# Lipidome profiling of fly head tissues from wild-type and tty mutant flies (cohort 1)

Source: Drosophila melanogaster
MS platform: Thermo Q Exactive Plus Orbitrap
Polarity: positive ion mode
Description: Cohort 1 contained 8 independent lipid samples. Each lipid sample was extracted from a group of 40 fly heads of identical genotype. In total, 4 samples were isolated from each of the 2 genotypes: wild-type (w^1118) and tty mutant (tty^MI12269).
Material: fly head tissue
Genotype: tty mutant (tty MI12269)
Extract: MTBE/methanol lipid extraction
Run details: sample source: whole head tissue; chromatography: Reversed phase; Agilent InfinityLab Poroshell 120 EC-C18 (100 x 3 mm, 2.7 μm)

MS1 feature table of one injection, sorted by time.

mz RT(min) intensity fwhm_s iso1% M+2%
364.233 12.17 1.2e5 61 - -
700.668 12.17 1.1e5 8 - -
318.248 12.17 1.1e5 8 - -
612.163 12.17 1.1e5 11 - -
778.523 12.17 8.6e4 25 - -
902.556 12.17 6.6e4 6 - -
398.399 12.17 6.4e4 5 - -
723.660 12.17 6.3e4 8 - -
838.544 12.17 4.2e5 13 - -
841.542 12.17 2.2e5 14 40 -
396.394 12.17 2.0e5 13 - -
897.488 12.17 1.4e5 8 - -
744.517 12.17 1.4e5 13 - -
904.590 12.17 1.4e5 13 - -
398.418 12.17 1.2e5 12 - -
384.397 12.17 9.7e4 4 - -
372.355 12.18 1.5e5 7 - -
316.321 12.18 1.1e5 19 - -
790.702 12.18 9.6e4 7 - -
303.296 12.18 7.4e4 7 - -
317.245 12.19 4.8e5 10 - -
860.634 12.19 4.1e5 10 - -
698.556 12.19 2.5e5 11 - -
540.326 12.19 2.3e5 15 - -
456.405 12.19 1.2e5 10 - -
314.296 12.19 1.1e5 8 - -
361.184 12.19 8.1e4 46 - -
454.282 12.19 6.4e4 4 - -
745.501 12.20 3.3e5 12 54 -
523.472 12.20 2.0e5 8 - -
761.506 12.20 1.7e5 6 - -
339.146 12.20 7.3e4 11 - -
385.406 12.21 3.1e5 10 - -
365.135 12.21 1.7e5 16 - -
338.274 12.21 1.6e5 6 - -
337.105 12.21 1.4e5 14 - -
787.926 12.21 1.3e5 5 86 -
338.406 12.21 1.3e5 6 60 -
323.322 12.21 8.9e4 11 - -
905.594 12.21 7.8e4 14 - -
